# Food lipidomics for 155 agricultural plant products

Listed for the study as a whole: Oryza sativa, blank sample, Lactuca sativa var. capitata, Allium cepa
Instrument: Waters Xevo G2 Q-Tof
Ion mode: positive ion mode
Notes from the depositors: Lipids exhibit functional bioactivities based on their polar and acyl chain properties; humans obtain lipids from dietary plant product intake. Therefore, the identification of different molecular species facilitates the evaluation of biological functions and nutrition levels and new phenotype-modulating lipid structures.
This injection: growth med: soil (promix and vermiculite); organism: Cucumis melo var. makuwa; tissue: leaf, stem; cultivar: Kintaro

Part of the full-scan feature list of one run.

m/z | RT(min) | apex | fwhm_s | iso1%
1034.574 | 2.00 | 1.8e3 | 4 | -
353.268 | 2.01 | 8.3e3 | 4 | 31
384.309 | 2.01 | 4.9e3 | 4 | 24
261.222 | 2.01 | 2.8e3 | 4 | 22
370.294 | 2.02 | 2.3e3 | 3 | 23
375.261 | 2.03 | 4.8e3 | 4 | -
274.158 | 2.03 | 2.8e3 | 4 | 31
1022.570 | 2.03 | 1.9e3 | 1 | -
1022.820 | 2.04 | 1.8e3 | 3 | 80
618.426 | 2.06 | 1.0e4 | 4 | -
619.433 | 2.06 | 1.0e4 | 4 | 34
646.458 | 2.10 | 4.5e3 | 10 | 56
1032.573 | 2.10 | 3.6e3 | 3 | -
798.492 | 2.10 | 5.4e3 | 4 | 38
1032.331 | 2.10 | 3.2e3 | 3 | 87
686.446 | 2.10 | 2.7e3 | 6 | -
285.221 | 2.12 | 2.4e3 | 6 | -
1029.325 | 2.14 | 4.0e4 | 4 | 16
1029.074 | 2.14 | 3.1e4 | 4 | 116
1029.826 | 2.14 | 2.4e4 | 4 | 3
1028.822 | 2.14 | 1.4e4 | 4 | -
1371.434 | 2.14 | 4.6e3 | 4 | 228
1033.574 | 2.14 | 2.2e3 | 6 | 68
788.515 | 2.17 | 2.7e3 | 7 | 40
840.549 | 2.17 | 2.4e3 | 5 | 33
566.380 | 2.19 | 1.9e5 | 5 | 31
629.259 | 2.19 | 5.2e3 | 4 | 53
856.541 | 2.19 | 3.5e3 | 6 | 70
628.252 | 2.19 | 3.0e3 | 5 | -
383.314 | 2.19 | 2.5e3 | 5 | 26
838.530 | 2.20 | 2.5e3 | 4 | 20
588.360 | 2.20 | 1.7e3 | 5 | 20
712.462 | 2.22 | 2.2e3 | 5 | -
617.419 | 2.27 | 6.4e3 | 8 | -
315.251 | 2.31 | 4.2e4 | 4 | 21
241.178 | 2.31 | 3.4e3 | 4 | -
355.283 | 2.31 | 2.6e3 | 4 | -
301.235 | 2.31 | 2.4e3 | 4 | -
800.509 | 2.34 | 4.3e3 | 6 | 47
726.479 | 2.35 | 1.1e4 | 5 | 55
